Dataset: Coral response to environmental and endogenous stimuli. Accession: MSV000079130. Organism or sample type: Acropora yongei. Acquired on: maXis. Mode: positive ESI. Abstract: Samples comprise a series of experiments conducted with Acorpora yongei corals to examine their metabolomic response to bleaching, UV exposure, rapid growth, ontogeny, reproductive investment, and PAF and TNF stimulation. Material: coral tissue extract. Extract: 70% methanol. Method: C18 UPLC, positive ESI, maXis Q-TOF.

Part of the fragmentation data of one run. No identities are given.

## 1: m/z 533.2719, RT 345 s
{"peaks": [[533.2726,100.0],[371.2174,5.9],[275.1263,4.5],[184.0744,3.3],[361.1553,3.1],[193.0832,3.0],[111.0768,2.9],[213.1065,2.8],[445.3159,2.6],[157.1002,2.5],[277.1537,2.5],[300.1621,2.4],[278.1453,2.4],[428.2634,2.4],[479.1422,2.4],[317.0682,2.3],[356.8716,2.3],[465.4580,2.3],[185.0438,2.3],[349.1874,2.3],[297.0944,2.2],[254.1291,2.2],[429.1288,2.2],[448.3490,2.2],[183.0028,2.2],[155.1010,2.1],[187.1098,2.1],[500.3119,2.1],[149.0126,2.1],[259.0753,2.1],[362.4044,2.1],[293.0497,2.0],[313.1468,2.0],[438.1966,2.0],[231.1517,1.9],[263.1191,1.9]]}

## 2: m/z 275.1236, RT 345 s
{"peaks": [[131.0017,100.0],[149.0096,41.8],[156.0374,31.3],[112.9906,29.6],[152.9512,24.5],[177.0067,23.0],[194.9405,20.6],[158.9942,18.9],[119.0036,18.2],[203.0245,18.2],[252.9060,16.1],[99.9852,15.9],[111.0265,15.5],[217.0378,15.2],[143.0890,15.0],[192.0227,15.0],[147.0320,14.8],[207.0246,14.8],[214.1420,14.6],[167.0770,14.0],[97.0282,13.5],[95.0855,13.3],[157.0403,13.3],[270.8682,13.3],[116.0993,13.1],[172.0265,12.9],[227.0190,12.7],[134.9937,12.4],[149.0564,12.4],[271.1696,12.4],[133.0629,12.2],[140.9852,12.2],[124.0228,12.0],[170.9944,12.0],[138.0246,11.8],[177.0615,11.8]]}

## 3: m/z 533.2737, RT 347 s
{"peaks": [[533.2714,100.0],[276.1320,6.5],[373.2423,3.5],[156.0355,3.4],[185.0412,3.1],[119.0862,2.8],[266.1268,2.8],[320.8572,2.5],[145.1078,2.4],[329.1846,2.4],[334.0890,2.4],[291.1252,2.4],[313.1455,2.4],[261.1488,2.3],[277.1373,2.3],[131.0044,2.3],[299.0909,2.3],[161.1243,2.3],[203.0502,2.2],[382.0971,2.2],[321.1996,2.1],[155.0837,2.1],[279.1122,2.1],[184.0700,2.1],[400.1619,2.1],[427.2470,2.0],[213.1066,2.0],[259.2019,2.0],[275.1266,2.0],[315.1611,1.9],[442.5193,1.9],[530.3893,1.9],[531.2742,1.9],[244.1001,1.8],[311.1393,1.8],[371.2188,1.8]]}

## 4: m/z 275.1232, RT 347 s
{"peaks": [[156.0352,100.0],[131.0023,79.7],[147.0300,47.0],[112.9905,36.5],[165.0376,29.2],[119.0196,26.3],[127.0376,24.6],[98.9746,23.0],[93.0691,22.2],[119.0840,20.9],[227.0251,20.5],[135.1163,18.9],[203.0236,18.5],[191.0228,18.1],[233.0364,17.5],[96.0135,15.0],[138.0445,15.0],[166.0804,14.6],[96.0896,14.4],[123.0827,14.2],[146.9959,14.2],[149.0108,14.2],[107.0849,13.5],[133.1033,13.5],[159.0002,13.5],[237.0315,13.5],[141.0325,13.3],[126.0480,13.1],[154.0618,12.9],[97.0341,12.5],[101.0047,12.3],[151.0678,12.1],[216.9764,12.1],[203.0452,11.9],[217.0379,11.9],[91.0584,11.7]]}

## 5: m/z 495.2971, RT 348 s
{"peaks": [[184.0735,100.0],[119.0882,43.8],[133.0980,39.3],[405.2655,36.8],[97.0293,35.6],[105.0705,34.3],[127.0390,32.3],[163.1466,28.1],[161.1311,26.9],[109.1014,22.6],[159.1194,22.1],[165.0536,21.9],[241.1974,21.1],[334.2471,21.1],[270.0665,19.9],[99.0422,19.2],[333.2461,18.4],[183.0767,17.7],[127.0645,17.2],[147.1190,17.2],[164.9257,16.9],[189.1216,16.7],[225.1130,16.7],[207.0749,16.4],[107.0907,15.9],[161.1041,15.9],[155.0689,15.7],[249.0345,15.7],[121.0998,15.4],[125.0957,15.4],[137.0992,15.4],[150.0982,15.4],[171.1140,15.4],[93.0702,15.2],[163.1158,14.9],[270.9830,14.9]]}

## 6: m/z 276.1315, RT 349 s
{"peaks": [[131.0016,100.0],[156.0359,91.7],[110.0134,33.1],[167.0233,31.9],[147.0310,28.5],[197.0137,27.6],[112.9876,26.2],[149.0135,24.8],[152.9869,22.5],[138.0296,21.4],[161.0715,19.4],[163.0477,19.4],[227.0854,19.4],[118.0311,19.1],[111.0162,18.8],[105.0730,18.5],[198.9571,18.5],[98.9741,18.2],[270.0734,17.9],[117.0697,17.7],[128.9832,17.7],[162.9410,17.4],[205.0070,17.4],[213.9270,17.4],[128.0244,16.5],[252.0558,16.5],[190.1030,16.2],[191.0271,16.2],[198.0598,16.2],[170.9609,16.0],[141.0186,15.7],[193.0366,15.7],[136.9270,15.4],[185.0117,15.4],[193.1223,15.4],[204.0194,15.4]]}

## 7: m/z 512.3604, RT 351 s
{"peaks": [[512.3578,100.0],[104.1083,85.7],[109.0981,34.0],[178.1086,31.8],[189.1233,29.6],[161.1324,28.0],[259.2047,26.8],[251.1434,23.4],[132.1024,21.5],[237.1023,20.6],[362.9698,20.6],[381.1983,20.3],[137.0517,19.6],[119.0841,19.3],[149.0931,19.3],[319.2946,19.0],[167.0721,18.7],[324.8986,18.7],[175.1424,18.4],[403.8614,18.4],[444.8422,18.4],[131.0847,17.8],[147.1167,17.8],[217.2014,17.8],[153.0928,17.1],[191.0260,16.8],[201.0398,16.8],[323.1504,16.5],[326.0080,16.5],[133.1003,16.2],[137.0974,16.2],[150.1423,16.2],[370.1369,16.2],[111.0497,15.9],[145.1056,15.9],[241.2450,15.9]]}

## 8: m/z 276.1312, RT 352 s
{"peaks": [[131.0027,100.0],[156.0374,51.7],[191.0207,49.1],[158.9971,30.7],[112.9911,29.5],[155.0008,26.4],[98.9749,24.7],[207.0580,22.4],[158.0898,21.6],[195.0982,21.0],[109.0219,20.7],[111.0180,19.6],[153.1272,19.0],[170.9942,18.8],[229.9917,18.8],[257.9733,17.6],[149.0117,17.0],[170.9609,17.0],[97.0303,16.8],[117.0729,16.8],[184.0789,16.5],[203.0193,16.5],[225.0834,16.5],[119.0848,16.2],[147.0335,16.2],[165.0384,16.2],[140.9146,15.9],[188.9850,15.9],[193.9750,15.9],[126.0258,15.6],[133.0989,15.6],[143.0036,15.6],[212.9471,15.6],[235.1787,15.6],[91.0558,15.3],[131.0839,15.1]]}

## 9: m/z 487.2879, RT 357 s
{"peaks": [[487.2843,100.0],[148.0426,15.2],[115.0425,14.0],[269.1320,14.0],[156.0345,13.0],[259.0804,13.0],[187.9467,11.9],[333.2378,11.7],[372.1764,11.7],[339.2775,11.1],[193.0862,10.9],[264.1340,10.9],[205.0154,10.7],[206.0168,10.7],[427.1938,10.7],[233.1260,10.5],[165.0869,10.1],[351.8705,10.1],[191.1084,9.7],[279.1555,9.7],[173.1374,9.5],[275.0773,9.5],[210.1478,9.3],[371.2057,9.3],[375.1926,9.3],[291.1967,8.9],[293.9131,8.9],[387.2889,8.9],[207.1008,8.3],[242.2072,8.3],[282.2799,8.1],[402.2270,8.1],[459.2492,8.1],[261.1506,7.9],[349.1692,7.9],[428.2351,7.7]]}

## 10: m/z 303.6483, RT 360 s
{"peaks": [[240.1006,100.0],[184.0740,96.0],[181.0275,95.2],[112.9915,89.5],[104.1038,62.3],[240.0290,50.0],[143.0847,46.5],[180.9590,39.0],[162.9443,36.0],[127.0094,32.4],[226.0151,31.2],[158.0425,29.8],[196.0903,29.4],[139.0300,29.0],[187.1131,29.0],[175.1368,27.6],[289.1157,27.6],[266.1145,26.8],[302.0728,26.8],[105.1102,26.3],[147.0517,26.3],[186.0311,26.3],[206.1971,26.3],[172.1127,25.9],[105.0725,25.4],[109.1017,25.4],[112.0146,25.4],[213.1216,25.4],[198.9716,25.0],[250.1166,25.0],[254.9977,25.0],[208.0044,24.6],[118.9974,24.1],[159.9069,24.1],[182.0300,24.1],[282.9194,24.1]]}

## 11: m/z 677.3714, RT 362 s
{"peaks": [[677.3740,100.0],[597.8424,20.7],[353.1162,19.5],[153.0539,19.2],[347.1802,19.2],[332.9232,18.5],[221.1099,17.9],[251.1286,17.6],[309.2165,17.6],[339.2129,17.6],[268.9308,17.0],[353.2284,17.0],[294.1327,16.7],[531.2447,16.7],[139.0783,16.1],[508.0857,16.1],[343.0541,15.8],[405.9051,15.8],[675.3772,15.5],[340.8791,15.2],[479.0925,14.9],[513.8891,14.9],[280.0385,14.6],[339.1799,14.6],[322.1291,14.3],[415.2201,14.3],[507.2427,14.3],[521.1783,14.3],[247.1705,14.0],[542.3107,14.0],[385.1862,13.4],[591.3203,13.4],[592.3127,13.4],[312.9020,12.8],[317.1372,12.8],[325.1329,12.8]]}

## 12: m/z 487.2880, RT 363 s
{"peaks": [[487.2892,100.0],[121.1085,15.6],[237.0602,15.2],[390.0407,13.1],[128.9791,12.9],[221.1483,12.7],[221.9540,12.3],[291.0585,12.0],[301.0987,12.0],[109.1019,11.4],[255.1339,11.0],[267.2004,11.0],[271.0497,11.0],[392.8521,11.0],[397.1555,10.8],[211.0324,10.6],[328.1181,10.6],[431.2484,10.4],[139.0290,10.2],[423.2638,9.7],[206.0718,9.5],[405.2116,9.5],[191.0651,9.3],[232.9506,9.3],[332.8722,9.3],[377.1201,9.3],[177.0915,9.1],[229.0848,9.1],[353.1685,9.1],[287.1165,8.9],[313.8742,8.7],[417.2135,8.7],[343.1941,8.5],[367.2529,8.5],[314.1281,8.0],[469.2377,8.0]]}

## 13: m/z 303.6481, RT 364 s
{"peaks": [[184.0740,100.0],[104.1058,57.1],[212.2391,55.2],[162.9444,52.6],[112.9908,52.2],[240.1039,48.7],[192.9577,47.1],[158.0383,40.0],[131.0020,38.4],[131.0848,37.7],[198.9713,36.8],[180.9543,35.5],[125.0014,33.2],[223.0608,33.2],[210.9637,31.6],[174.9103,24.2],[217.8777,23.5],[150.0424,23.2],[183.8982,23.2],[129.0661,22.9],[149.0349,22.9],[208.0089,22.9],[212.9705,22.6],[130.0251,22.3],[295.1465,22.3],[136.9340,21.3],[165.0294,21.0],[215.0697,20.6],[254.9938,20.6],[265.1069,20.3],[281.1012,19.7],[119.0846,19.0],[240.0323,19.0],[107.0184,18.7],[133.1022,18.4],[135.1166,18.4]]}

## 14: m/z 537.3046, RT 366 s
{"peaks": [[537.3016,100.0],[104.1087,12.2],[279.1220,11.2],[147.0565,9.5],[249.1606,9.5],[405.2227,9.3],[343.2523,9.0],[279.1291,8.8],[491.2247,8.8],[235.1300,8.6],[465.1501,8.6],[349.1920,8.3],[315.1830,8.1],[125.0003,7.6],[393.2576,7.6],[280.2010,7.4],[327.9299,7.4],[391.2513,7.4],[277.1346,7.3],[280.2810,7.3],[393.1353,7.3],[367.0995,7.2],[421.2467,7.2],[465.4634,7.2],[246.2195,7.0],[507.2996,7.0],[535.3118,6.9],[127.0378,6.7],[401.3021,6.7],[185.1310,6.6],[293.0032,6.6],[362.2501,6.6],[135.0079,6.5],[417.2614,6.5],[431.9420,6.3],[449.3242,6.3]]}

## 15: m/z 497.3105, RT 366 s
{"peaks": [[184.0728,100.0],[137.0994,13.4],[215.1777,10.2],[121.1016,8.8],[203.1477,8.8],[140.1455,8.5],[177.0249,8.5],[335.2483,8.5],[463.2977,8.2],[473.1982,8.2],[479.3395,8.0],[149.1272,7.9],[279.0861,7.9],[326.1376,7.7],[495.3203,7.7],[137.1390,7.6],[377.2776,7.6],[449.1133,7.3],[203.0995,7.1],[495.2365,7.1],[135.1152,7.0],[352.8760,7.0],[391.2395,7.0],[125.0938,6.8],[236.1522,6.8],[293.2451,6.8],[161.1398,6.7],[237.1546,6.7],[279.1559,6.7],[357.9485,6.7],[171.0078,6.5],[437.3566,6.5],[480.3073,6.5],[185.0768,6.4],[163.1494,6.1],[277.1776,5.9]]}

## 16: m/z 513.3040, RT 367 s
{"peaks": [[513.3030,100.0],[203.0507,16.5],[155.1437,8.3],[136.0529,8.0],[356.9142,7.6],[230.8652,7.5],[261.2230,7.4],[457.2267,7.4],[354.2010,7.1],[388.8580,7.1],[461.8856,7.1],[334.8318,7.0],[336.8961,6.7],[456.8268,6.7],[420.1572,6.6],[177.0833,6.4],[269.0282,6.4],[307.1372,6.3],[239.1235,6.2],[262.0783,6.2],[378.2489,6.2],[508.6098,6.2],[184.0733,6.0],[179.1125,5.9],[219.1017,5.9],[243.2089,5.8],[268.1020,5.8],[351.2445,5.8],[482.3687,5.8],[232.9230,5.6],[412.8181,5.6],[182.0812,5.5],[369.2039,5.5],[313.1761,5.4],[325.1539,5.4],[345.1985,5.4]]}

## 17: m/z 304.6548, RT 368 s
{"peaks": [[240.1019,100.0],[184.0743,96.5],[112.9914,45.3],[162.9500,38.4],[210.9674,36.7],[124.9998,36.0],[233.0870,34.6],[180.9585,33.9],[241.1085,30.1],[212.2336,27.3],[115.0555,27.0],[192.9616,26.6],[196.0710,26.6],[136.9318,25.6],[163.1151,25.6],[170.0412,24.9],[228.1908,24.6],[201.1700,23.9],[171.1181,23.5],[185.0824,23.2],[212.9358,22.8],[131.0037,22.1],[143.0896,22.1],[225.0062,22.1],[163.0784,21.8],[123.1184,20.4],[216.9888,20.4],[222.0219,20.4],[211.9728,20.1],[258.0402,20.1],[273.1241,20.1],[144.9812,19.7],[156.0399,19.7],[239.1419,19.7],[251.0934,19.7],[181.0287,19.4]]}

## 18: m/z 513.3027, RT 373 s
{"peaks": [[513.2979,100.0],[104.1077,66.1],[162.9505,36.7],[478.3266,26.2],[212.0536,23.0],[203.0456,22.7],[453.3005,22.4],[236.9921,21.7],[240.9300,20.4],[354.1631,19.8],[359.1732,19.8],[237.0442,19.5],[334.9620,18.5],[384.2092,18.5],[479.2610,18.5],[240.1182,18.2],[184.0713,17.6],[381.1802,17.6],[438.2143,17.6],[511.3179,17.6],[308.1316,16.9],[265.1347,16.6],[344.1340,16.6],[444.1879,16.6],[467.1910,16.6],[486.2836,16.3],[268.1733,16.0],[477.2328,16.0],[511.2427,15.6],[107.9675,15.3],[249.1574,15.3],[429.2452,15.0],[449.2101,14.7],[471.2044,14.7],[419.1986,14.4],[478.1114,14.4]]}

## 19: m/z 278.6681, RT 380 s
{"peaks": [[136.9313,100.0],[104.1064,49.4],[154.9435,48.7],[162.9497,43.2],[112.9891,40.1],[118.9209,40.1],[174.9472,34.1],[184.0747,29.3],[210.9698,24.8],[192.9588,24.1],[240.0264,24.1],[131.0017,16.9],[235.1790,16.9],[261.1544,16.9],[117.0688,16.5],[157.0757,16.0],[226.0193,16.0],[158.9671,15.5],[175.0473,15.3],[102.9222,15.0],[181.9620,14.8],[244.0323,14.8],[129.0241,14.3],[277.1414,14.3],[124.9995,14.1],[231.1192,14.1],[230.1128,13.8],[206.0315,13.6],[171.9331,13.4],[172.9576,13.4],[208.9556,13.1],[154.0030,12.9]]}

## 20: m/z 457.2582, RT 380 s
{"peaks": [[417.2392,100.0],[176.9933,83.4],[331.1512,83.3],[120.9649,41.1],[337.2699,33.6],[433.2070,24.3],[192.9558,20.7],[270.9240,18.4],[145.9993,18.2],[332.1555,18.1],[451.2167,18.1],[136.9310,17.1],[290.9380,17.1],[179.9711,16.7],[267.2754,16.5],[399.2267,13.9],[333.1586,13.5],[139.0405,12.7],[284.2950,12.5],[221.1568,12.2],[266.2809,12.0],[432.3064,11.8],[210.9698,11.6],[195.0106,11.4],[216.8978,11.4],[136.0111,11.2],[250.1167,11.2],[183.0546,11.0],[387.2114,10.8],[111.0751,10.6],[261.1641,10.6],[234.9054,10.5],[313.1971,10.5],[154.9379,10.3],[161.9633,10.3],[170.0567,10.3]]}

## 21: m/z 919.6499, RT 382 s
{"peaks": [[482.3620,100.0],[483.3633,26.7],[482.2659,26.2],[483.2601,9.6],[504.3546,9.3],[104.1061,7.6],[438.2963,6.2],[421.2058,4.8],[482.4294,4.8],[193.0837,4.7],[484.3626,4.7],[490.3782,4.7],[553.1850,4.7],[411.0929,4.5],[520.3549,4.3],[485.2997,4.2],[483.1422,4.2]]}

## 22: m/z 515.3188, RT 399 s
{"peaks": [[515.3177,100.0],[192.1054,16.0],[166.9509,14.4],[151.0750,13.5],[185.0437,13.3],[283.9169,13.1],[403.1688,12.6],[212.0125,11.7],[347.2523,11.7],[443.3104,11.7],[431.3163,11.5],[255.0785,11.1],[259.0831,11.1],[263.0867,10.9],[291.0875,10.9],[401.1812,10.6],[184.0744,10.4],[459.2605,10.4],[469.2654,10.0],[135.0468,9.8],[377.1953,9.8],[422.8030,9.8],[479.2073,9.5],[164.9818,8.9],[329.1085,8.9],[365.2044,8.9],[437.3844,8.9],[430.2878,8.4],[360.1800,8.2],[425.2578,8.2],[248.9871,7.5],[286.0166,7.5],[368.4380,7.5],[405.1573,7.5],[437.3553,7.5],[211.0312,7.3]]}

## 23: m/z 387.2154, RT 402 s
{"peaks": [[324.3269,100.0],[325.3284,44.9],[299.1291,27.3],[271.1372,15.2],[139.0050,14.3],[324.3784,14.0],[112.0186,13.3],[190.0452,13.3],[119.0797,13.1],[297.1771,13.1],[107.0820,11.9],[215.0694,11.6],[319.0917,11.2],[278.2186,10.9],[247.9366,10.4],[121.0599,9.7],[183.0650,9.5],[259.0547,9.0],[326.3368,9.0],[167.0026,8.8],[318.8287,8.8],[229.1141,8.3],[135.0771,8.1],[303.1385,8.1],[186.0037,7.1],[137.0550,6.7],[125.0179,5.2],[147.0370,4.0],[334.8856,4.0]]}

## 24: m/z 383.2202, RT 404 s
{"peaks": [[324.3257,100.0],[257.1148,35.3],[176.1149,20.4],[171.1247,17.2],[252.9126,15.4],[215.1628,14.7],[258.1138,14.4],[315.0871,14.2],[299.1324,13.4],[223.9173,12.9],[249.0723,12.9],[222.9862,12.7],[277.1971,12.7],[209.0472,12.4],[201.9154,12.2],[95.0875,11.9],[324.1061,11.9],[197.0498,11.4],[277.1143,11.4],[224.0841,11.2],[325.3254,10.9],[305.9169,10.7],[381.1992,10.7],[227.0642,10.4],[292.1620,10.4],[109.0641,10.2],[175.1522,10.2],[209.0213,10.2],[221.1178,9.9],[262.9386,9.9],[363.1819,9.9],[161.0461,9.7],[173.0933,9.7],[253.0898,9.7],[211.0576,9.5],[163.8210,9.0]]}

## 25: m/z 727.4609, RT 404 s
{"peaks": [[727.4523,100.0],[399.1873,22.4],[225.0713,18.8],[486.6518,18.5],[372.1802,18.2],[482.2463,16.4],[458.8654,16.1],[371.1570,15.8],[359.1841,15.5],[485.2084,15.2],[604.0358,14.9],[233.1138,14.3],[443.2621,14.3],[524.8673,14.3],[557.2546,14.3],[353.2158,14.0],[545.3391,14.0],[161.1320,13.7],[346.2449,13.7],[295.1392,13.1],[514.8032,13.1],[197.0778,12.8],[229.1261,12.8],[683.0090,12.8],[357.1916,12.2],[412.2108,12.2],[485.9627,12.2],[646.7823,12.2],[387.2020,11.3],[574.7823,11.3],[369.2374,11.0],[526.1767,10.7],[601.2266,10.7],[725.3540,10.7],[355.1371,10.4],[391.2153,10.2]]}

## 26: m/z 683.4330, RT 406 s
{"peaks": [[683.4312,100.0],[373.2397,35.9],[48.9356,20.9],[329.2030,17.6],[365.2025,13.8],[374.2283,13.3],[155.0616,12.3],[239.0706,12.3],[435.2817,12.3],[301.1253,11.8],[335.1207,11.8],[371.2331,11.8],[309.0683,11.6],[325.0635,11.6],[350.8522,11.4],[369.2358,11.0],[451.2493,11.0],[425.2709,10.8],[434.8417,10.8],[518.1729,10.3],[364.2030,10.1],[347.9988,9.9],[450.2522,9.9],[213.1358,9.7],[342.2129,9.7],[355.2122,9.7],[372.1841,9.2],[460.9056,9.2],[463.2628,9.0],[582.8215,9.0],[189.0999,8.8],[344.2260,8.6],[401.2578,8.6],[412.8333,8.6],[223.0992,8.4],[231.0915,8.4]]}

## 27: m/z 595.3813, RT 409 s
{"peaks": [[595.3808,100.0],[135.0029,12.4],[191.1110,11.4],[539.3135,11.2],[293.1627,11.0],[120.0873,10.1],[269.1253,9.9],[211.0921,9.7],[394.3270,9.2],[226.9411,9.0],[369.1186,9.0],[258.9424,8.8],[481.0742,8.6],[593.4017,8.6],[155.1010,8.4],[186.1094,8.2],[369.2065,8.2],[423.1513,8.2],[502.8214,8.2],[337.1909,8.1],[435.2563,8.1],[580.2197,8.1],[301.1422,7.7],[363.1892,7.7],[114.0200,7.5],[509.2777,7.5],[279.1453,7.3],[532.3389,7.3],[218.9272,7.1],[454.8071,7.1],[461.3838,7.1],[179.1039,6.9],[295.1526,6.9],[315.3660,6.9],[476.1803,6.9],[295.1834,6.6]]}

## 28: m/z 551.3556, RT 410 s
{"peaks": [[551.3543,100.0],[184.0745,44.8],[207.9979,10.1],[497.1025,8.2],[417.3330,8.0],[381.3033,7.8],[321.0992,7.7],[199.0548,7.6],[431.3327,7.5],[548.3337,7.5],[146.9836,7.2],[302.8954,6.9],[463.2617,6.9],[383.2372,6.8],[309.1375,6.6],[455.1503,6.5],[461.2667,6.5],[128.0353,6.4],[367.3195,6.4],[309.9043,6.3],[155.0166,6.2],[254.1067,6.2],[262.9123,6.2],[423.2572,6.2],[336.1133,6.0],[475.1727,6.0],[483.7574,6.0],[215.0718,5.9],[249.1849,5.9],[337.1942,5.9],[124.9998,5.8],[521.3704,5.8],[307.2613,5.7],[547.2404,5.6],[307.1881,5.4],[484.8918,5.4]]}

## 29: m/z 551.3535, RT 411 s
{"peaks": [[551.3563,100.0],[184.0700,35.3],[124.0472,14.8],[342.2996,12.5],[462.2518,12.5],[136.0594,12.3],[195.0072,11.8],[549.3053,11.6],[193.0860,11.3],[207.9973,10.8],[216.1621,10.6],[241.0777,10.4],[549.3773,10.1],[461.2632,9.9],[548.3495,9.7],[271.8845,9.4],[309.1238,9.4],[359.2516,9.4],[265.1471,9.2],[274.2524,9.2],[489.3550,8.9],[549.3503,8.9],[377.2728,8.7],[277.1339,8.5],[435.1815,8.5],[267.1178,8.3],[341.2154,8.3],[223.0929,8.2],[505.3368,8.2],[227.0639,8.0],[248.9276,8.0],[258.1263,8.0],[271.9141,8.0],[280.9270,8.0],[364.1721,8.0],[313.1750,7.8]]}

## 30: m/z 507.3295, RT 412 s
{"peaks": [[507.3279,100.0],[421.2183,16.8],[347.2090,15.2],[436.2504,14.3],[312.0464,12.4],[155.0693,12.2],[345.2205,11.4],[140.0420,11.2],[240.9271,11.2],[289.9149,11.2],[250.9357,11.0],[283.1203,10.9],[383.1492,10.9],[117.0688,10.7],[375.1971,10.5],[395.8550,10.5],[447.3438,10.5],[192.1198,10.1],[222.0544,10.1],[223.1204,10.1],[237.1075,10.1],[505.3205,9.9],[277.0950,9.7],[289.2241,9.7],[344.8767,9.5],[367.1912,9.5],[268.0953,9.3],[377.2314,9.3],[187.0804,9.1],[333.2420,9.1],[184.0792,8.8],[397.1548,8.8],[451.2586,8.6],[338.8714,8.4],[175.0920,8.2],[358.8982,8.0]]}

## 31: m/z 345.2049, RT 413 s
{"peaks": [[219.1006,100.0],[105.0715,34.6],[121.0984,22.4],[143.0928,22.4],[191.1502,22.1],[301.0223,22.1],[123.0676,21.2],[329.1062,20.2],[207.1414,19.9],[219.1577,19.2],[151.1465,18.9],[109.0623,18.3],[229.1086,18.3],[304.2283,18.3],[115.0748,17.6],[145.1006,17.3],[203.1394,17.3],[161.0819,16.7],[131.0781,16.3],[220.1028,16.3],[129.0693,15.7],[133.0987,15.4],[321.0151,15.1],[171.1225,14.7],[116.0675,14.4],[161.0996,14.4],[177.1257,14.1],[101.9473,13.8],[141.0708,13.8],[207.9098,13.8],[286.3107,13.5],[303.2086,13.5],[300.0046,13.1],[175.9200,12.5],[197.1341,12.5],[213.1275,12.5]]}

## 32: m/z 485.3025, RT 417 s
{"peaks": [[445.2696,100.0],[427.2635,12.7],[176.9929,9.2],[446.2700,9.1],[145.9986,7.3],[312.3269,5.5],[220.0359,5.2]]}

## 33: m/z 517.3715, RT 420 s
{"peaks": [[517.3729,100.0],[400.8195,21.1],[106.9483,20.4],[306.8855,20.4],[348.2625,18.3],[381.1528,18.3],[408.2687,18.0],[297.1429,17.3],[455.2874,16.6],[377.2309,15.6],[407.1957,15.6],[233.1230,14.9],[326.8997,14.9],[481.4110,14.9],[401.2898,14.2],[445.2452,14.2],[449.1972,14.2],[369.2414,13.8],[508.8737,13.8],[446.0813,12.8],[307.1470,12.1],[327.1912,12.1],[356.1619,11.8],[515.3455,11.8],[185.1335,11.4],[321.1856,11.4],[461.3160,11.4],[355.1448,10.0],[391.4793,9.0],[158.9643,8.6],[223.0636,8.3],[471.2646,8.0],[233.8438,7.3],[415.1578,6.6]]}

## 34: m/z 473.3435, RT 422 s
{"peaks": [[473.3452,100.0],[107.9651,11.3],[413.2006,10.3],[157.0128,10.0],[191.1769,10.0],[397.9748,9.6],[262.1546,9.5],[371.2664,9.5],[135.0005,9.3],[333.1936,9.3],[200.0613,9.1],[471.3086,9.1],[119.0491,9.0],[249.1221,9.0],[370.8638,8.6],[301.1040,8.5],[290.2087,8.1],[293.9433,8.1],[356.1386,8.1],[456.1871,8.0],[417.3007,7.8],[452.2552,7.3],[456.2211,7.3],[292.9035,6.8],[200.9462,6.6],[377.2958,6.6],[415.2055,6.6],[176.0354,6.4],[300.9244,6.3],[431.2667,6.1],[438.9758,6.1],[158.9564,5.9],[405.1974,5.9],[392.8342,5.8],[200.0416,5.4],[398.0979,5.1]]}

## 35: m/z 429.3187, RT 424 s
{"peaks": [[429.3222,100.0],[360.8337,17.7],[184.0704,17.1],[305.2867,14.5],[230.0938,13.1],[158.9669,12.7],[266.9095,12.7],[325.3357,12.2],[396.2220,12.2],[399.1827,11.7],[342.8826,11.3],[203.0251,11.1],[349.2802,11.1],[189.0147,10.8],[233.9620,10.8],[375.1997,10.8],[188.0228,10.6],[329.1446,10.6],[182.9543,10.1],[159.1095,9.7],[312.9142,9.7],[315.0195,9.4],[226.9530,9.2],[357.1835,9.2],[389.2647,9.2],[296.2373,9.0],[167.1412,8.8],[311.2934,8.8],[172.1752,8.5],[340.2564,8.5],[344.9642,8.5],[369.2177,8.3],[370.2969,8.3],[239.8894,8.1],[190.9156,7.6],[254.9768,7.6]]}

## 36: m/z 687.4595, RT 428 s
{"peaks": [[355.2260,100.0],[356.2309,23.1],[104.1130,13.3],[629.3762,11.5],[311.1478,11.3],[547.8446,11.3],[253.1543,11.1],[518.7640,10.9],[283.2583,10.4],[293.2085,10.4],[184.0742,10.2],[626.7129,10.0],[338.1325,9.8],[351.2787,9.8],[532.7366,9.8],[358.2282,9.6],[685.3701,9.6],[270.9876,9.1],[545.3878,8.9],[551.1803,8.7],[273.0456,8.5],[351.1817,8.5],[522.6469,8.5],[521.2101,8.0],[357.2380,7.8],[383.2591,7.8],[290.9874,7.6],[377.1627,7.6],[425.8762,7.6],[353.1985,7.4],[286.1597,7.2],[465.8513,7.2],[208.1025,7.0],[181.0865,6.9],[357.1649,6.9],[414.9201,6.9]]}

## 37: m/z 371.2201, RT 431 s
{"peaks": [[245.1135,100.0],[246.1188,18.0],[330.2455,14.9],[179.0962,12.8],[317.1680,12.1],[129.0729,11.9],[145.1080,11.9],[115.0639,11.7],[179.0696,11.0],[194.0499,11.0],[113.0638,10.9],[211.1474,10.9],[133.1044,10.7],[195.0353,10.7],[123.0343,10.5],[161.0564,10.3],[175.1155,10.1],[204.1132,10.1],[131.0847,10.0],[157.1005,10.0],[213.1211,10.0],[162.0936,9.8],[164.0734,9.8],[184.0736,9.8],[147.0757,9.4],[120.0831,9.3],[299.2152,9.3],[305.1553,9.3],[132.0869,9.1],[247.1225,9.1],[155.0567,8.9],[195.1215,8.7],[263.1293,8.7],[271.1210,8.7],[162.0049,8.5],[168.8906,8.5]]}

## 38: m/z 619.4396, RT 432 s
{"peaks": [[619.4401,100.0],[242.9234,16.1],[269.1127,16.1],[158.9694,15.6],[335.2173,15.3],[135.0078,15.1],[270.3257,15.1],[181.0833,14.6],[547.2746,14.4],[278.8998,14.1],[138.0938,13.9],[481.2714,13.9],[407.2039,13.6],[262.9211,12.6],[425.1973,12.2],[336.8810,11.9],[436.3456,11.9],[177.1148,11.7],[194.0832,11.7],[361.9242,11.7],[263.9337,11.4],[431.3215,11.4],[291.0815,10.7],[377.3045,10.5],[414.8903,10.5],[437.8892,10.5],[555.3118,10.5],[402.1674,10.2],[421.2137,10.0],[184.0709,9.7],[271.1013,9.7],[381.2306,9.7],[245.1245,9.5],[273.1466,9.5],[293.1870,9.5],[302.8859,9.5]]}

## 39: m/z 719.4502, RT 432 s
{"peaks": [[245.1148,100.0],[371.2199,55.7],[371.1867,24.5],[246.1210,16.4],[372.2236,14.6],[244.1081,12.3],[164.0809,9.9],[213.1242,8.9],[353.2099,7.1],[369.1945,6.4],[121.0264,6.1],[109.0268,5.2],[233.1160,5.2],[219.0970,5.0],[217.1187,4.7],[184.0753,4.1],[373.2287,4.1],[372.1906,4.0]]}

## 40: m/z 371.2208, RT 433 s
{"peaks": [[245.1168,100.0],[246.1187,18.8],[119.0860,16.3],[153.0735,10.2],[147.0882,9.5],[209.0940,8.1],[146.0996,7.8],[259.0652,7.2],[187.1161,7.0],[205.0788,7.0],[119.0476,6.8],[101.0571,6.6],[157.1009,6.6],[164.0662,6.6],[164.1682,6.6],[129.0491,6.5],[199.9948,6.5],[247.1203,6.5],[135.0798,6.3],[146.0473,6.3],[142.0750,6.2],[235.1549,6.2],[91.0503,5.9],[143.0827,5.9],[130.0730,5.7],[299.2023,5.7],[179.1073,5.5],[168.0412,5.3],[205.1215,5.3],[298.3217,5.3],[208.1368,5.1],[195.1054,5.0],[107.0721,4.9],[219.1020,4.9],[161.0290,4.8],[324.3258,4.8]]}
